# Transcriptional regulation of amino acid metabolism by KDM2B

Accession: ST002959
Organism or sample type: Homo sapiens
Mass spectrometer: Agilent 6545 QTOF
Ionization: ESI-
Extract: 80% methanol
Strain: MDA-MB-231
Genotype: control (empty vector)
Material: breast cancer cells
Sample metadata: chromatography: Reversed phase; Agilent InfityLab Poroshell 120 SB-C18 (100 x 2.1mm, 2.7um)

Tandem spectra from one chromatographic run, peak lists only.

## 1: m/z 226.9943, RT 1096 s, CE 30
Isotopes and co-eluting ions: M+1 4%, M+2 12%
strong (>30%): 142.9911 162.9978
medium (5-30%): 130.9825 158.9761 166.9917 186.9992 207.0044 226.9951
weak (<5%): 72.9502 181.0084

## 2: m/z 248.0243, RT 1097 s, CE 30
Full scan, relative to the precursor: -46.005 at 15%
strong (>30%): 174.0241 175.0193 202.0197 203.0146
medium (5-30%): 102.9999 173.0271 201.0213 218.0311 219.0258 220.0303

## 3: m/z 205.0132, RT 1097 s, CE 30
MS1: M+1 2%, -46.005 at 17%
strong (>30%): 158.0108 159.0083
medium (5-30%): 130.0167 131.0123
weak (<5%): 205.0132

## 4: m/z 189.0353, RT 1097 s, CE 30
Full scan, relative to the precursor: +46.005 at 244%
strong (>30%): 57.9968 58.9932 100.9527 101.9507 144.9426 145.9405
medium (5-30%): 105.0148 125.0017 144.0314 169.0075

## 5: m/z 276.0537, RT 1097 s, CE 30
strong (>30%): 130.0153 131.0123 144.0314 145.0284
medium (5-30%): 129.0199 192.9898 232.0474 233.0428 258.0413 276.0546

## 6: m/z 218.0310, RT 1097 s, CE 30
strong (>30%): 218.0311
medium (5-30%): 87.0053 144.0314 145.0285 172.0275 173.0226
weak (<5%): 70.0888 86.0084 171.0302 200.0206

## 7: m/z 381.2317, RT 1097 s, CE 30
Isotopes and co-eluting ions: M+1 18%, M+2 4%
strong (>30%): 381.2307
weak (<5%): 67.9639 96.9584 213.0137 276.9884 295.9552 300.9927 320.9967 340.9815 360.9987

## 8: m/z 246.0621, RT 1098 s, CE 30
strong (>30%): 246.0631
medium (5-30%): 87.0052 101.0209 173.0275 180.9877 201.0214 204.9884
weak (<5%): 176.9971 218.0311 219.0300

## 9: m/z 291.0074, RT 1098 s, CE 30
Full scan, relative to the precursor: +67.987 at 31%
strong (>30%): 131.0122 144.0315 145.0283 186.9967
medium (5-30%): 130.0152 159.0446 207.0049 246.0628 247.0585 270.9840

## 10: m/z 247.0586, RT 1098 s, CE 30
strong (>30%): 174.0222 202.0173 247.0583
medium (5-30%): 102.0036 102.9998 173.0271 201.0219 218.0317 219.0297 226.9915

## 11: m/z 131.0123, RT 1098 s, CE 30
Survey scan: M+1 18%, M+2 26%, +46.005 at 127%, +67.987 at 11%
strong (>30%): 53.9442 83.9498 124.1498 131.0123

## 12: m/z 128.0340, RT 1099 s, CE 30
strong (>30%): 56.6957 67.7148 71.2678 128.0345

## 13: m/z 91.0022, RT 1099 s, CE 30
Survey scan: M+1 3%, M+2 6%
strong (>30%): 59.8222 70.9799
medium (5-30%): 65.8946 73.1320 80.3880

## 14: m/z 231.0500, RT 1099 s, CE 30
strong (>30%): 231.0516
medium (5-30%): 86.0086 87.0052
weak (<5%): 99.9243 100.0248 101.0209 115.9194 187.8708 190.9915 210.9993

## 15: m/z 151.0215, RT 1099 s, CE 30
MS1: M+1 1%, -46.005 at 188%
strong (>30%): 105.0157 131.0123
medium (5-30%): 104.0196 130.0153
weak (<5%): 67.8901 70.0838 101.1019 131.9892

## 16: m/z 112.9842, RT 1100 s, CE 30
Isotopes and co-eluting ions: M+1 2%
strong (>30%): 68.9944
medium (5-30%): 112.9837
weak (<5%): 70.7254

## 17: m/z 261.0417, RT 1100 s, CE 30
strong (>30%): 130.0167 131.0123
medium (5-30%): 129.0198 217.0328 218.0309 243.0306 244.0289 261.0435
weak (<5%): 216.0353 219.0262

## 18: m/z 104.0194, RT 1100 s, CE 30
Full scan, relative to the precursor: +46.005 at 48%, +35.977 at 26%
strong (>30%): 63.5501 72.3115 100.3168

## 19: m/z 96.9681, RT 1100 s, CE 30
strong (>30%): 78.9575
weak (<5%): 79.9563

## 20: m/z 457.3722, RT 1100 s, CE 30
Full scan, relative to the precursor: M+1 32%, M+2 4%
strong (>30%): 385.3156 457.3708
medium (5-30%): 295.2467 313.2574 331.2687 367.3059 386.3146
weak (<5%): 173.0227 314.2590 332.2716

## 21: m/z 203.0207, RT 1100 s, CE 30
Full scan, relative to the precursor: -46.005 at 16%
strong (>30%): 157.0152 158.0108
medium (5-30%): 129.0197 130.0166
weak (<5%): 160.0269

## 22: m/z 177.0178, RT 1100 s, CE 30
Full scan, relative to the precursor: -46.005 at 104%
strong (>30%): 92.9939 113.0009 131.0136 132.0123 177.0172
medium (5-30%): 75.0241 130.0167 145.0285 146.9593 156.9910

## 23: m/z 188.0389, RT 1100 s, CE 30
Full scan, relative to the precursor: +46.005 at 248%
strong (>30%): 100.9518 144.9430
medium (5-30%): 57.9964 58.9931 99.9244 102.9988 125.0004 141.8673 166.9917 169.0054

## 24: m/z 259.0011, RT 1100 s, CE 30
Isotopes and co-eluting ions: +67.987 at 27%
strong (>30%): 129.0198 130.0153 146.9372 174.9974
medium (5-30%): 102.9471 128.0233 154.9916 216.0389 217.0328 242.0344

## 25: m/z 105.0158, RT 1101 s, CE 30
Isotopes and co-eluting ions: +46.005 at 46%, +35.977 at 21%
strong (>30%): 50.6325 54.8580 64.0582 71.9599

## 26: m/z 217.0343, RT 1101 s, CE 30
strong (>30%): 172.0275 217.0329
medium (5-30%): 86.0085 87.0051 143.0351 144.0314 171.0303
weak (<5%): 70.9414 199.0215 200.0196

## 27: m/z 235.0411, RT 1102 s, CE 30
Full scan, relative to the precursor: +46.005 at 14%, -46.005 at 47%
strong (>30%): 89.0035 102.9998 188.0392 189.0362 217.0333 218.0309
medium (5-30%): 102.0036 145.0285 214.9951 235.0445

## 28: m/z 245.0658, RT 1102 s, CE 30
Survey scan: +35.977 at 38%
strong (>30%): 180.9879 204.9886 245.0664
medium (5-30%): 86.0085 101.0209 172.0296 200.0248 217.0329 218.0311 224.9942

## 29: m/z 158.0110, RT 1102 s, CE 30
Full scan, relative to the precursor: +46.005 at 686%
strong (>30%): 130.0166 131.0123
medium (5-30%): 102.9876 114.9875 129.0199 158.0108
weak (<5%): 86.0085 86.9921 92.9947 149.0237

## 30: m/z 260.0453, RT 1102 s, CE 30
strong (>30%): 129.0198 130.0167
medium (5-30%): 128.0234 131.0123 216.0383 217.0359 218.0309 242.0347 243.0308 260.0464

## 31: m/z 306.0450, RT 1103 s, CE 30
strong (>30%): 174.0242 175.0192 288.0334
medium (5-30%): 130.0165 131.0121 173.0265 262.0387 266.9860 287.0390 289.0322

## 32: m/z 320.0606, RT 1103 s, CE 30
strong (>30%): 131.0120 174.0242 175.0191 188.0394 189.0358 288.0332 302.0497
medium (5-30%): 130.0167 301.0571 303.0488

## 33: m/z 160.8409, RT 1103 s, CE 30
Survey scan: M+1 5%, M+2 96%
strong (>30%): 160.8403
medium (5-30%): 104.0196 105.0161 131.9835 132.9800
weak (<5%): 99.0434 116.9274 120.9890 131.0123 146.9610

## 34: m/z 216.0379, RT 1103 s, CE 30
strong (>30%): 171.0304 216.0384
medium (5-30%): 86.0087 143.0348 170.0337 199.0224
weak (<5%): 87.0052 133.0091 152.9959 197.0032

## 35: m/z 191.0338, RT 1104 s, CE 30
strong (>30%): 102.9472 146.9373
medium (5-30%): 58.9931 87.9239
weak (<5%): 103.9190 130.0152 160.8418 170.9855

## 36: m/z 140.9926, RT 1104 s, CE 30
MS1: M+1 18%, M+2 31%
strong (>30%): 54.4902 85.4574 90.3574 91.9355

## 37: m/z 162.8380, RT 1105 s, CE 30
strong (>30%): 162.8380
medium (5-30%): 89.0035 118.9907 142.9914
weak (<5%): 88.0075 92.9939 116.9982 130.0153 131.0123 145.0285

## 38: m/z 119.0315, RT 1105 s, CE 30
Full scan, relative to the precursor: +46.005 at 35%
strong (>30%): 51.0455 63.8051 71.6713 79.4454 80.9826 105.7929 108.1411

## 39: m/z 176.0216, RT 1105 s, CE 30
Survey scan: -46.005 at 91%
strong (>30%): 146.9592
medium (5-30%): 92.9946 113.0006 118.9648 129.9984 130.9954 147.9631 160.9761 176.0207
weak (<5%): 74.0282

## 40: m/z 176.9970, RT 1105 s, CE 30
strong (>30%): 92.9946 113.0009 131.0134 132.0118
medium (5-30%): 70.8904 75.0247 129.9984 141.8673 145.0285 148.9651

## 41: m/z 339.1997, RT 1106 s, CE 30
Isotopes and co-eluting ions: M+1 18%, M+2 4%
strong (>30%): 339.2028
weak (<5%): 183.0114 254.9865 278.9821 298.9918

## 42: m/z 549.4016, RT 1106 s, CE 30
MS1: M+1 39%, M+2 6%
strong (>30%): 73.9135 162.1719 171.0303 201.8538 340.9875 503.3928 504.3906 545.5479

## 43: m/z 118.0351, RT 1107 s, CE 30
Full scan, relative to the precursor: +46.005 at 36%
strong (>30%): 81.7687 97.8079 115.3168

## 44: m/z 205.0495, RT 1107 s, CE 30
strong (>30%): 159.0083
medium (5-30%): 130.0167 131.0123 158.0109

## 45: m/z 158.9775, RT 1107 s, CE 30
strong (>30%): 130.0153 131.0124
medium (5-30%): 102.9869 114.9877
weak (<5%): 87.0052 113.0019 149.0237

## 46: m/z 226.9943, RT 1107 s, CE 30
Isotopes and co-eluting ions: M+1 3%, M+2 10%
strong (>30%): 142.9908 162.9976
medium (5-30%): 62.9874 92.9947 130.9825 158.9780 186.9989 207.0072 226.9951
weak (<5%): 164.0012

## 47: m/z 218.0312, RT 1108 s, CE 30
strong (>30%): 172.0275 173.0226 218.0311
medium (5-30%): 87.0052 144.0315 145.0285
weak (<5%): 86.0085 143.0348 171.0303 200.0194

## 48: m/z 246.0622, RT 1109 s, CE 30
strong (>30%): 246.0631
medium (5-30%): 101.0210 173.0269 180.9877 200.0255 201.0215 204.9885 218.0310 219.0297
weak (<5%): 87.0052

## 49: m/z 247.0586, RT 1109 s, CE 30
strong (>30%): 173.0272 174.0224 201.0218 202.0174 247.0583
medium (5-30%): 101.0209 102.0038 218.0312 219.0298 220.0291

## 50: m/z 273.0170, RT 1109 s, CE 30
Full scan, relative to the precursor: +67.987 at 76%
strong (>30%): 96.9585 129.0199 130.0165 143.0347 144.0318 169.0075 230.0551
medium (5-30%): 231.0520 232.9858 252.9901

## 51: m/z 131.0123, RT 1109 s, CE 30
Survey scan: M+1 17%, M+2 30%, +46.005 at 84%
strong (>30%): 68.9144 116.1007 125.1463

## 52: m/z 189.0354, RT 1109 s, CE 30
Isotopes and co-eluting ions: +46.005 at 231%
strong (>30%): 57.9969 58.9933 100.9520 101.9500 144.9424
medium (5-30%): 104.0196 143.8643 144.0314 145.9406 169.0075

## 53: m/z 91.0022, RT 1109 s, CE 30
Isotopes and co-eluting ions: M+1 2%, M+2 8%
strong (>30%): 71.0543 71.5144 75.4034 87.9621

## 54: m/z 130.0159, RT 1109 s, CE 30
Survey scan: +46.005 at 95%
strong (>30%): 62.5637 64.4539 70.9913 103.3855 127.9273 130.0153

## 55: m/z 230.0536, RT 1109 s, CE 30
strong (>30%): 230.0522
medium (5-30%): 86.0085 99.9243 185.8747 210.9993 211.8712
weak (<5%): 186.8758 190.9915 208.9847 213.0402

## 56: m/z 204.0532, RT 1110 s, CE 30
strong (>30%): 158.0108 159.0083
medium (5-30%): 130.0166 131.0123 157.0152
weak (<5%): 129.0197 161.0224

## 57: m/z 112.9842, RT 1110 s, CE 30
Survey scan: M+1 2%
strong (>30%): 68.9944
medium (5-30%): 112.9837
weak (<5%): 70.9805

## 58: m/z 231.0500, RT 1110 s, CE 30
strong (>30%): 231.0515
medium (5-30%): 86.0085 87.0051
weak (<5%): 100.0248 101.0206 115.9194 187.8708 190.9915 210.9993 214.0376

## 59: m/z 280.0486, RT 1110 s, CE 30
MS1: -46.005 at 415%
strong (>30%): 130.0165 131.0122 148.0262 149.0239 218.0309 219.0269 233.0434
medium (5-30%): 217.0329 260.9957 262.0387

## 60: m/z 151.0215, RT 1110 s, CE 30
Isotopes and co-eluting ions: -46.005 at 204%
strong (>30%): 105.0158 131.0124
medium (5-30%): 104.0196 130.0153 151.0175
weak (<5%): 94.9262 95.9967

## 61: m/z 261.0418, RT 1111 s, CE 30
strong (>30%): 130.0166 131.0123
medium (5-30%): 129.0198 217.0328 218.0309 243.0308 244.0289 261.0437
weak (<5%): 216.0354 219.0271

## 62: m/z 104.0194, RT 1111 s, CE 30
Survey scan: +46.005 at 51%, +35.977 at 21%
strong (>30%): 62.0589 62.6803 72.3138 74.4535

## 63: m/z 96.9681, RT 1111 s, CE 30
strong (>30%): 78.9574
weak (<5%): 70.8061 79.9557

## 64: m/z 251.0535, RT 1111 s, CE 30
strong (>30%): 210.9993 218.0311 219.0263 232.0473 233.0430
medium (5-30%): 105.0159 167.0122 175.0193 190.9915 230.9883

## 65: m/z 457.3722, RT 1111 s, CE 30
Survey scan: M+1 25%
strong (>30%): 385.3157 457.3709
medium (5-30%): 295.2466 313.2581 331.2692 367.3058 386.3149
weak (<5%): 189.0956 371.0195 438.9460

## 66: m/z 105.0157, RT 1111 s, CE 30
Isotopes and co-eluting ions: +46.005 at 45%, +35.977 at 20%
strong (>30%): 59.4383 64.4809 71.2781 74.8463 77.6275 97.3918

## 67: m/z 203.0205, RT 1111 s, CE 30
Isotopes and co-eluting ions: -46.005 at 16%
strong (>30%): 157.0152 158.0108
medium (5-30%): 129.0198 130.0166

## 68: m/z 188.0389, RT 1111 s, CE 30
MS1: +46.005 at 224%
strong (>30%): 100.9519 141.8673 144.9424
medium (5-30%): 57.9968 58.9931 92.9947 99.9244 115.9194 123.0044 166.9917

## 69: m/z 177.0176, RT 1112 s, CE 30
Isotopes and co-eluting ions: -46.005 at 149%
strong (>30%): 92.9948 113.0008 131.0139 132.0120 177.0192
medium (5-30%): 75.0247 129.9984 141.8673 145.0268 147.9631

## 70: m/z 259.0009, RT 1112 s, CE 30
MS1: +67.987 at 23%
strong (>30%): 129.0199 130.0154 174.9976
medium (5-30%): 102.9476 128.0235 146.9373 154.9915 216.0388 217.0334 242.0353

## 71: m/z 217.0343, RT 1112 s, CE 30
strong (>30%): 172.0275 217.0329
medium (5-30%): 86.0085 87.0052 143.0349 144.0315 171.0303
weak (<5%): 70.9425 174.0439 200.0194

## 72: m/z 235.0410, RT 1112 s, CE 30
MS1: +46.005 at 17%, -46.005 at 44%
strong (>30%): 102.9997 188.0391 189.0361 217.0327 218.0309
medium (5-30%): 89.0034 102.0035 159.0085 214.9944 235.0435

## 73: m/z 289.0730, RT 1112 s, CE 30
strong (>30%): 130.0154 131.0124 144.0315 145.0284
medium (5-30%): 129.0199 143.0350 158.0472 228.9904 245.0665 246.0635

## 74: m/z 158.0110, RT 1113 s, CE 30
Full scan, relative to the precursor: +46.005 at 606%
strong (>30%): 130.0154 131.0124
medium (5-30%): 114.9874 129.0200 158.0110
weak (<5%): 87.0052 92.9938 102.9870 105.0158 149.0237

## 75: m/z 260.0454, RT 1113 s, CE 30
strong (>30%): 129.0198 130.0153
medium (5-30%): 128.0234 131.0123 216.0385 217.0329 218.0311 242.0342 243.0308 260.0464

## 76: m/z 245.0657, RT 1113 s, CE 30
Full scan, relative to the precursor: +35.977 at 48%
strong (>30%): 180.9877 204.9885 245.0667
medium (5-30%): 100.0239 101.0209 172.0296 200.0263 217.0334 218.0307 224.9969

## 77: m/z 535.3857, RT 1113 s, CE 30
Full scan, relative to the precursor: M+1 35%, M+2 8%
strong (>30%): 489.3801
medium (5-30%): 94.9789 184.2244 289.8835 443.7743 490.3879

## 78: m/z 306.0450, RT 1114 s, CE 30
strong (>30%): 131.0121 174.0241 175.0191 288.0336
medium (5-30%): 130.0166 145.0285 244.0296 262.0383 287.0393 289.0320

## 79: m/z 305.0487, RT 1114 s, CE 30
strong (>30%): 145.0284 173.0270 174.0222 175.0193 287.0394 288.0340
medium (5-30%): 130.0154 131.0122 262.0396 286.0414

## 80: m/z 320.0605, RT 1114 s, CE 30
strong (>30%): 131.0123 174.0222 175.0194 188.0394 189.0363 288.0330 301.0524 302.0505 303.0484
medium (5-30%): 276.0553

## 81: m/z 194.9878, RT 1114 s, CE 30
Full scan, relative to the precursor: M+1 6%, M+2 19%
strong (>30%): 130.9911
medium (5-30%): 92.9274 130.0167 136.9807 154.9915 160.8405 174.9996 176.9011
weak (<5%): 78.9574 177.0150

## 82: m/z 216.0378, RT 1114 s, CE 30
strong (>30%): 171.0304 216.0385
medium (5-30%): 86.0085 143.0349 170.0339 199.0228
weak (<5%): 85.0125 87.0052 133.0091 152.9959

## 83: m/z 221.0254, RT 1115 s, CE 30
strong (>30%): 174.0235 175.0185
medium (5-30%): 89.0042 119.0314 130.0163 131.0121 145.0283 176.0174 185.8743 191.0139

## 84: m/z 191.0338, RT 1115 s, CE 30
strong (>30%): 102.9472 146.9372
medium (5-30%): 58.9932 87.9238 103.9190
weak (<5%): 105.0161 111.0074 130.0166 170.9852

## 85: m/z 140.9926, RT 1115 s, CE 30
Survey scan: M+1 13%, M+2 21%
strong (>30%): 59.6650 60.6402 63.3044 66.4244 67.2155 71.7675 71.9240 139.4325

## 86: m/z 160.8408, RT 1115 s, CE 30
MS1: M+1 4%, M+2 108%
strong (>30%): 160.8403
medium (5-30%): 87.0051 104.0201 105.0160 132.9799
weak (<5%): 116.9274 120.9890 131.9835 146.9610 158.9362

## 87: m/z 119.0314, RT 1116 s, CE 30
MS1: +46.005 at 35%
strong (>30%): 65.5766 71.6736 83.4175 111.3589 112.3688

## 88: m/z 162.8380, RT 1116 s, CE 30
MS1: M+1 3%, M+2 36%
strong (>30%): 162.8380
medium (5-30%): 89.0035 92.9944 116.9984 118.9907 131.0121 142.9910
weak (<5%): 61.0087 130.0167 144.0314

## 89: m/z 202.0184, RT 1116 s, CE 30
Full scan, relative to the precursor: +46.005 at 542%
strong (>30%): 157.0152
medium (5-30%): 129.0199 156.0186
weak (<5%): 128.0233

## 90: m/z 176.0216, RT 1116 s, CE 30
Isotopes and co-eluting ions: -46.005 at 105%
strong (>30%): 146.9608
medium (5-30%): 92.9946 113.0005 118.9648 130.0168 131.0131 147.9633 160.9759 176.0208
weak (<5%): 154.9915

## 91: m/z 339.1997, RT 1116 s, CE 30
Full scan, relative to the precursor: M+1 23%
strong (>30%): 339.2028
weak (<5%): 93.8796 94.9798 146.9373 186.9995 234.0486 254.9865 278.9886 298.9918 324.3836

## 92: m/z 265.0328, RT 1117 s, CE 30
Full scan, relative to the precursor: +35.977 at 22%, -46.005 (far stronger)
strong (>30%): 131.0123 133.0164 218.0314 219.0264
medium (5-30%): 102.9998 175.0193 221.0298 233.0431 244.9831 247.0252

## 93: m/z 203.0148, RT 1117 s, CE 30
strong (>30%): 157.0152 158.0108
medium (5-30%): 129.0198 130.0166
weak (<5%): 160.0268

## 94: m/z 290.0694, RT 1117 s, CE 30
strong (>30%): 130.0153 131.0123 144.0314 145.0284
medium (5-30%): 143.0348 158.0483 159.0445 186.9971 246.0630 247.0581

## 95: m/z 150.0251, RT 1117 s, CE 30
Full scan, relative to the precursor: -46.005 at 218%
strong (>30%): 104.0195 105.0157 130.0165 131.0121
medium (5-30%): 92.9275 129.0199
weak (<5%): 60.0833 102.9998 141.8369 150.0244

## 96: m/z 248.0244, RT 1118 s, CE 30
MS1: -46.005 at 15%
strong (>30%): 174.0241 175.0191 202.0194 203.0144
medium (5-30%): 102.9997 173.0270 201.0212 218.0307 219.0257 220.0287

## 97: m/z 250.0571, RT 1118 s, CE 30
strong (>30%): 175.0193 203.0147 218.0311 232.0475
medium (5-30%): 102.9998 204.0201 219.0266 221.0267 231.0510 233.0431

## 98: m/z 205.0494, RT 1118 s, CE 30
strong (>30%): 159.0084
medium (5-30%): 130.0153 131.0123 158.0109

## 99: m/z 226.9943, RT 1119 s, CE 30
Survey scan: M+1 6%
strong (>30%): 142.9910 162.9978
medium (5-30%): 92.9947 158.9761 166.9917 181.0084 186.9970 207.0044 226.9918
weak (<5%): 99.9244

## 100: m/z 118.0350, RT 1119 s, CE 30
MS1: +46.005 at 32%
strong (>30%): 70.8299 80.7440 90.7752 92.9258
